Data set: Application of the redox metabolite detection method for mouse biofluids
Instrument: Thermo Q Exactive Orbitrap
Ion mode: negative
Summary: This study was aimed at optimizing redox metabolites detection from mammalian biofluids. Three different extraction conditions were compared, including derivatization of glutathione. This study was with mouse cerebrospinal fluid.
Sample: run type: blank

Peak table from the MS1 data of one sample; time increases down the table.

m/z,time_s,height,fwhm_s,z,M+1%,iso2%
352.190,5,4.1e5,2,-,-,-
380.221,5,4.1e5,2,-,-,-
338.211,5,4.1e5,2,-,-,-
237.090,5,4.1e5,2,-,-,-
261.172,5,3.9e5,2,-,-,-
337.190,5,3.8e5,2,-,-,-
296.152,5,3.8e5,2,-,-,-
247.120,5,3.8e5,2,-,-,-
232.157,5,3.8e5,2,-,-,-
315.195,5,3.8e5,2,-,-,-
326.174,5,3.8e5,2,-,-,-
261.136,5,3.8e5,2,-,-,-
230.130,5,3.7e5,2,-,-,-
272.188,5,3.7e5,2,-,-,-
266.116,5,3.7e5,2,-,-,-
254.105,5,3.7e5,2,-,-,-
320.163,5,3.6e5,2,-,-,-
257.177,5,3.6e5,2,-,-,-
286.131,5,3.5e5,2,-,-,-
280.157,5,3.5e5,2,-,-,-
239.131,5,3.5e5,3,-,-,-
312.184,5,3.5e5,2,-,-,-
309.147,5,3.5e5,2,-,-,-
255.100,5,3.4e5,2,-,-,-
263.105,5,3.3e5,2,-,-,-
365.222,5,3.2e5,2,-,-,-
299.200,5,3.2e5,2,-,-,-
269.141,5,3.1e5,2,-,-,-
314.199,5,3.1e5,2,-,-,-
332.164,5,3.0e5,2,-,-,-
349.828,6,1.1e5,4,-,-,-
359.159,6,7.2e4,3,-,-,-
344.149,6,7.1e4,4,-,-,-
144.112,8,2.9e5,24,-,-,-
138.020,8,2.0e5,24,-,-,-
111.009,8,1.7e5,13,-,-,-
228.864,8,1.4e5,3,-,-,-
128.035,8,1.4e5,13,-,-,-
246.875,8,1.3e5,3,-,-,-
267.161,8,5.5e4,4,-,-,-
106.944,9,3.3e5,7,-,-,-
93.035,9,3.0e5,15,-,-,-
80.965,9,2.9e5,15,-,-,-
103.920,9,2.4e5,6,-,-,-
135.045,9,2.3e5,13,-,-,-
137.945,9,1.5e5,7,-,-,-
98.061,9,1.4e5,7,-,-,-
318.022,9,1.2e5,12,-,-,-
154.015,9,7.6e4,12,-,-,-
221.118,9,4.6e4,12,-,-,-
239.067,9,3.5e4,3,-,-,-
89.024,11,4.1e5,16,-,-,-
135.940,11,3.3e5,6,-,-,-
129.056,11,3.2e5,24,-,-,-
146.025,11,2.4e5,13,-,-,-
213.186,11,1.7e5,12,-,-,-
169.123,11,1.5e5,12,-,-,-
101.025,11,1.5e5,46,-,-,-
105.057,11,1.0e5,43,-,-,-
92.022,11,9.9e4,10,-,-,-
112.986,11,9.4e4,12,-,-,-
99.045,11,9.3e4,12,-,-,-
345.066,11,7.3e4,12,-,-,-
183.139,11,7.2e4,12,-,-,-
213.067,11,7.1e4,10,-,-,-
135.902,11,6.9e4,7,-,-,-
309.022,11,5.7e4,12,-,-,-
245.882,11,5.2e4,7,-,-,-
235.121,11,4.6e4,3,-,-,-
342.172,11,4.6e4,10,-,-,-
241.217,12,3.3e5,13,1,16,-
269.212,12,8.1e4,4,-,-,-
267.233,12,6.3e4,12,-,-,-
269.103,12,3.7e4,10,-,-,-
253.217,12,4.1e5,13,1,19,-
155.108,12,3.4e5,24,-,-,-
185.156,12,2.8e5,24,-,-,-
279.233,12,2.5e5,13,1,18,-
269.249,12,1.7e5,16,1,7,-
145.124,12,1.7e5,12,-,-,-
182.010,12,1.5e5,13,-,-,-
183.103,12,1.3e5,12,-,-,-
251.166,12,1.3e5,16,-,-,-
113.062,12,1.1e5,21,-,-,-
111.046,12,1.0e5,22,-,-,-
314.161,12,9.7e4,10,-,-,-
122.025,12,9.5e4,13,-,-,-
125.061,12,8.6e4,12,-,-,-
297.244,12,8.2e4,4,-,-,-
254.104,12,8.0e4,10,-,-,-
327.172,12,7.5e4,7,-,-,-
86.000,12,6.7e4,7,-,-,-
224.083,12,6.6e4,12,-,-,-
130.095,12,6.6e4,12,-,-,-
239.202,12,6.3e4,13,-,-,-
93.019,12,6.3e4,10,-,-,-
326.160,12,6.2e4,10,-,-,-
182.964,12,5.8e4,10,-,-,-
245.971,12,5.7e4,7,-,-,-
105.019,12,5.5e4,10,-,-,-
383.183,12,5.1e4,9,-,-,-
237.115,12,5.1e4,7,-,-,-
218.130,12,4.8e4,9,-,-,-
278.140,12,4.8e4,10,-,-,-
239.093,12,4.5e4,7,-,-,-
271.228,12,4.4e4,4,-,-,-
340.204,12,4.4e4,4,-,-,-
277.039,12,4.4e4,10,-,-,-
228.089,12,4.3e4,4,-,-,-
318.157,12,4.2e4,4,-,-,-
315.058,12,3.9e4,4,-,-,-
323.114,12,3.8e4,4,-,-,-
311.114,12,3.7e4,4,-,-,-
374.044,12,3.5e4,4,-,-,-
158.127,14,2.8e5,24,-,-,-
171.103,14,2.7e5,24,-,-,-
151.040,14,2.3e5,13,-,-,-
133.066,14,1.5e5,12,-,-,-
172.143,14,1.5e5,13,-,-,-
151.076,14,8.6e4,12,-,-,-
141.056,14,8.1e4,10,-,-,-
251.148,14,6.8e4,8,-,-,-
308.170,14,6.1e4,10,-,-,-
390.204,14,5.2e4,9,-,-,-
275.092,14,4.8e4,9,-,-,-
404.208,14,4.6e4,10,-,-,-
207.114,14,4.6e4,6,-,-,-
163.040,14,4.4e4,6,-,-,-
312.172,14,4.4e4,10,-,-,-
260.151,14,3.9e4,3,-,-,-
314.140,14,3.5e4,4,-,-,-
271.119,14,3.3e4,4,-,-,-
348.182,14,3.3e4,7,-,-,-
317.024,14,3.2e4,4,-,-,-
296.114,14,3.0e4,4,-,-,-
220.179,15,3.8e5,15,-,-,-
169.087,15,2.1e5,13,-,-,-
239.060,15,2.0e5,16,-,-,-
156.067,15,1.9e5,9,-,-,-
258.114,15,1.6e5,12,1,26,-
185.112,15,1.6e5,13,-,-,-
339.201,15,1.4e5,12,-,-,-
210.114,15,1.3e5,10,-,-,-
74.991,15,1.0e5,12,-,-,-
196.984,15,1.0e5,10,-,-,-
228.205,15,9.9e4,13,-,-,-
234.158,15,9.5e4,13,-,-,-
119.035,15,9.4e4,10,-,-,-
331.268,15,9.1e4,10,1,29,-
300.146,15,8.2e4,10,-,-,-
149.097,15,6.2e4,12,-,-,-
187.062,15,6.0e4,6,-,-,-
139.040,15,5.9e4,7,-,-,-
342.135,15,5.8e4,10,-,-,-
167.071,15,5.5e4,7,-,-,-
312.146,15,5.1e4,10,-,-,-
224.028,15,4.9e4,6,-,-,-
277.108,15,4.9e4,4,-,-,-
233.870,15,4.8e4,4,-,-,-
233.191,15,4.7e4,4,-,-,-
194.119,15,4.6e4,7,-,-,-
245.103,15,4.2e4,7,-,-,-
329.159,15,4.2e4,9,-,-,-
244.985,15,3.7e4,6,-,-,-
259.107,15,3.7e4,9,-,-,-
241.108,15,3.6e4,4,-,-,-
418.188,15,3.2e4,10,-,-,-
374.198,15,3.1e4,4,-,-,-
249.171,15,3.0e4,6,-,-,-
292.879,15,2.8e4,6,-,-,-
229.072,15,2.8e4,6,-,-,-
297.047,16,3.7e5,15,-,-,-
316.141,16,1.4e5,12,-,-,-
167.058,17,4.0e5,12,-,-,-
307.167,17,2.8e5,12,-,-,-
157.087,17,2.8e5,13,-,-,-
325.185,17,2.6e5,12,-,-,-
397.199,17,2.4e5,10,1,24,-
311.169,17,2.1e5,12,-,-,-
265.148,17,2.0e5,12,1,21,-
128.997,17,1.7e5,12,-,-,-
193.051,17,1.6e5,10,-,-,-
304.167,17,1.6e5,10,1,7,-
371.067,17,1.6e5,15,1,29,22
219.114,17,1.5e5,10,-,-,-
143.035,17,1.4e5,9,-,-,-
175.077,17,1.3e5,10,-,-,-
381.204,17,1.3e5,10,-,-,-
206.047,17,1.2e5,9,-,-,-
170.102,17,1.0e5,9,-,-,-
344.151,17,8.5e4,10,-,-,-
153.092,17,8.5e4,10,-,-,-
367.188,17,8.2e4,10,-,-,-
377.143,17,8.0e4,7,-,-,-
127.040,17,7.0e4,7,-,-,-
328.017,17,6.9e4,6,-,-,-
167.108,17,6.1e4,10,-,-,-
299.044,17,5.9e4,13,-,-,-
167.054,17,5.8e4,6,-,-,-
170.028,17,5.0e4,10,-,-,-
